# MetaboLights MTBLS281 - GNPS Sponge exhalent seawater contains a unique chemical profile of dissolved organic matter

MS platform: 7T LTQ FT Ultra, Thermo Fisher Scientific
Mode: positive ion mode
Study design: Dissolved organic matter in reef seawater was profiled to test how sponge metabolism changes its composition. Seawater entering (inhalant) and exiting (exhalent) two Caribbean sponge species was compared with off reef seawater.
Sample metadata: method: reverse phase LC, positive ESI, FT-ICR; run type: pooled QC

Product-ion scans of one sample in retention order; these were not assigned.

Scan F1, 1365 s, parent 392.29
374.139[100.0]
148.981[28.1]
356.041[22.7]
348.182[18.7]
375.113[16.0]
346.209[12.4]
322.241[11.7]
349.154[11.3]
279.909[11.2]
332.173[9.9]
383.290[9.4]
150.044[9.4]
364.138[8.5]
361.349[8.4]
337.033[7.0]
336.201[6.6]
167.058[6.3]
334.317[5.4]
360.317[4.9]
343.944[4.9]
382.774[4.6]
333.141[4.5]

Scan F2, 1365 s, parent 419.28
401.127[100.0]
402.167[11.3]
359.162[8.1]
383.083[8.0]
373.143[6.6]
360.172[6.1]
376.209[5.2]
339.383[4.9]
290.989[4.2]
340.343[4.2]
331.037[4.2]
378.293[4.1]
377.054[4.1]
374.109[4.1]
261.274[3.7]
347.022[3.4]
214.183[3.4]
387.341[3.1]
345.158[2.9]
329.002[2.7]
404.189[2.7]
337.248[2.5]

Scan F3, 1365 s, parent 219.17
203.097[100.0]
201.006[91.2]
177.032[29.4]
173.105[27.4]
191.046[23.9]
159.065[22.2]
147.188[17.0]
161.189[15.6]
144.964[13.3]
149.086[13.1]
135.095[13.0]
177.882[13.0]
163.153[11.1]
176.099[10.5]
202.075[10.5]
160.111[8.3]
175.069[5.6]
121.095[5.2]
109.108[5.0]
106.977[4.6]
137.087[4.5]
162.057[4.4]

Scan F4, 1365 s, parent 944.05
925.341[100.0]
897.198[32.2]
768.443[25.8]
507.508[23.1]
708.152[17.4]
707.383[16.1]
845.964[6.5]
684.781[4.2]
881.333[2.7]
746.250[1.8]

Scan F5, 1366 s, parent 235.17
217.064[100.0]
179.087[65.5]
189.029[21.0]
207.043[15.3]
175.069[11.3]
161.118[10.9]
217.970[10.6]
193.102[10.5]
191.145[8.3]
192.070[7.1]
122.943[5.1]
137.129[5.0]
220.142[3.5]
193.941[3.5]
199.241[3.4]
151.001[3.2]
204.152[3.1]
153.036[3.1]
190.147[3.0]
202.986[2.9]
205.956[2.7]
221.105[2.7]

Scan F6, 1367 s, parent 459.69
441.151[100.0]
442.141[28.3]
413.189[19.4]
415.107[17.2]
423.174[16.1]
416.313[8.3]
430.874[7.7]
443.056[6.7]
305.170[6.0]
414.199[5.9]
405.364[5.9]
303.337[5.4]
331.318[5.3]
302.159[5.2]
369.359[4.8]
395.378[4.7]
209.266[4.5]
339.319[4.5]
377.193[4.5]
314.118[4.2]
399.239[4.0]
313.030[3.8]

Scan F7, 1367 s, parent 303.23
285.064[100.0]
286.136[17.1]
267.118[13.3]
257.125[10.8]
275.333[10.5]
243.247[7.9]
259.283[6.9]
243.970[6.1]
225.249[5.5]
191.111[4.7]
247.160[4.6]
245.251[4.1]
217.069[4.1]
261.246[3.7]
258.319[3.5]
181.080[3.4]
223.004[3.1]
233.129[3.0]
268.106[3.0]
214.177[2.9]
161.088[2.8]
201.039[2.8]

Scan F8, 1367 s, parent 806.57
788.314[100.0]
744.271[21.1]
742.064[18.8]
666.971[16.3]
678.491[15.9]
583.230[15.3]
706.306[14.3]
564.598[11.7]
597.224[10.1]
771.266[9.8]
746.736[9.8]
752.322[9.8]
764.369[8.6]
524.123[6.2]
601.288[6.2]
762.531[5.5]

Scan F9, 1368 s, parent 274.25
256.021[100.0]
256.984[31.5]
228.052[19.5]
215.220[17.5]
229.123[12.0]
238.269[12.0]
230.064[10.9]
247.176[9.3]
232.057[8.8]
245.924[7.8]
114.991[7.4]
173.113[6.1]
214.205[5.9]
196.003[5.8]
232.931[5.7]
250.874[5.6]
216.204[4.1]
242.209[4.0]
204.190[3.9]
218.218[3.3]
176.122[3.2]
239.235[3.0]

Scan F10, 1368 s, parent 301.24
283.103[100.0]
255.163[18.5]
284.069[14.0]
285.996[9.2]
241.207[8.0]
265.169[6.8]
273.237[6.2]
260.031[6.0]
245.094[4.9]
189.228[4.8]
268.984[4.5]
259.052[4.4]
256.270[4.3]
205.197[3.9]
173.015[3.8]
228.883[3.4]
242.143[3.3]
185.094[3.2]
257.225[3.0]
292.361[2.6]
216.182[2.5]
187.097[2.5]

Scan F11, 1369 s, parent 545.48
527.205[100.0]
528.225[68.7]
255.186[60.9]
509.112[48.7]
485.459[35.7]
500.041[28.9]
501.282[25.4]
536.170[15.9]
502.296[13.9]
465.239[12.8]
486.174[12.7]
513.078[12.6]
482.041[11.4]
363.116[10.5]
460.978[9.6]
275.087[9.1]
495.794[8.9]
399.318[8.8]
417.460[8.7]
469.504[8.4]
487.041[8.2]
404.389[7.9]

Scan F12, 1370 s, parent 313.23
295.223[100.0]
296.129[22.0]
267.063[16.4]
271.075[12.2]
277.226[12.1]
285.219[10.8]
243.187[9.6]
227.086[8.4]
239.265[7.3]
304.770[7.0]
231.071[6.8]
281.113[6.5]
240.947[6.4]
269.033[5.8]
173.140[5.5]
166.887[5.1]
280.246[5.0]
283.094[4.9]
269.952[4.8]
257.126[4.5]
225.105[4.2]
208.936[4.1]
